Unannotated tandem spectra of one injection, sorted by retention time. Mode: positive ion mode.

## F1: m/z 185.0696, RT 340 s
m/z: 185.068; 161.915; 86.070; 114.917; 83.056; 143.013; 157.083; 114.993; 120.164; 140.063; 180.947; 97.963; 128.090; 170.037
Intensity: 100; 29; 25; 23; 19; 18; 17; 16; 13; 13; 13; 12; 12; 12

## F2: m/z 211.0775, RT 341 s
m/z: 211.077; 86.067; 154.026; 183.092; 98.029; 114.054; 153.020; 138.082; 150.032; 155.031; 136.057; 184.092; 165.054; 187.058
Intensity: 100; 24; 8; 7; 6; 5; 3; 2; 2; 2; 2; 2; 2; 2

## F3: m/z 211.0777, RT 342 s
m/z: 211.078; 86.067; 98.029; 183.090; 154.020; 187.056; 138.085; 164.054; 185.109; 115.061; 125.031; 134.906; 196.040; 124.036
Intensity: 100; 15; 8; 7; 2; 2; 2; 2; 2; 2; 2; 2; 2; 1

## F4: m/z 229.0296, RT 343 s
m/z: 181.040; 211.047; 156.993; 128.944; 217.950; 168.081; 137.928; 139.107; 163.910; 112.997; 115.928; 125.032; 183.915; 134.923
Intensity: 100; 37; 18; 17; 16; 16; 13; 12; 11; 10; 10; 10; 10; 9

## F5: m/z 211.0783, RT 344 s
m/z: 211.079; 86.069; 183.093; 154.024; 98.029; 100.052; 138.087; 140.104; 114.020; 189.029; 168.086; 172.882; 87.074; 137.029
Intensity: 100; 15; 11; 5; 5; 2; 2; 2; 2; 2; 2; 2; 2; 2

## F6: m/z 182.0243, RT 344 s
m/z: 182.025; 153.091; 164.020; 155.071; 123.041; 166.971; 169.005; 135.050; 149.003; 138.025; 163.041; 164.055; 156.072; 127.082
Intensity: 100; 19; 18; 14; 9; 9; 9; 8; 7; 6; 6; 6; 5; 5

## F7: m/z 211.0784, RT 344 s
m/z: 211.079; 86.069; 154.023; 98.027; 183.090; 138.083; 114.053; 120.996; 201.095; 185.111; 168.087; 164.051; 139.087; 155.097
Intensity: 100; 14; 12; 8; 6; 5; 3; 2; 2; 1; 1; 1; 1; 1

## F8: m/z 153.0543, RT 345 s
m/z: 153.056; 123.050; 125.068; 135.052; 129.995; 133.032; 120.032; 121.915; 109.030; 133.879
Intensity: 100; 20; 12; 11; 10; 7; 7; 6; 5; 5

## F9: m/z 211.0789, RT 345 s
m/z: 211.079; 98.029; 86.069; 154.022; 138.085; 183.091; 114.052; 155.107; 143.880; 138.059; 129.034; 204.865; 126.088; 97.050
Intensity: 100; 12; 12; 8; 5; 4; 3; 3; 2; 2; 2; 2; 2; 1

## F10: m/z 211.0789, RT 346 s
m/z: 211.079; 86.068; 98.029; 138.084; 183.095; 154.027; 125.029; 155.127; 87.064; 100.043; 99.034; 192.044; 194.017; 122.058
Intensity: 100; 18; 7; 6; 6; 4; 3; 2; 2; 2; 2; 2; 1; 1

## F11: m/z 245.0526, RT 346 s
m/z: 245.056; 120.047; 218.073; 141.998; 161.955; 217.071; 134.989; 238.844; 230.036; 209.087; 154.016; 201.028; 203.051; 221.079
Intensity: 100; 29; 17; 15; 15; 15; 14; 13; 12; 11; 10; 10; 10; 10

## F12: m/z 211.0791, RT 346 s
m/z: 211.079; 86.069; 183.089; 154.026; 155.106; 138.086; 99.032; 166.073; 98.029; 114.057; 168.085; 100.043; 194.057; 153.112
Intensity: 100; 23; 4; 4; 4; 4; 3; 2; 2; 2; 2; 2; 1; 1

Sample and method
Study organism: Escherichia coli
MS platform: maXis 4G
Preparation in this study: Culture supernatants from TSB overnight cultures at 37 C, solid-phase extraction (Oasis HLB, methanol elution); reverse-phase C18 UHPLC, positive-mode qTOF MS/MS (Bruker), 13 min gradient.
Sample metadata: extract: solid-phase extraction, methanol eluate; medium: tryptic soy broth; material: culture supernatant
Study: AMG Bloom Attack
Accession: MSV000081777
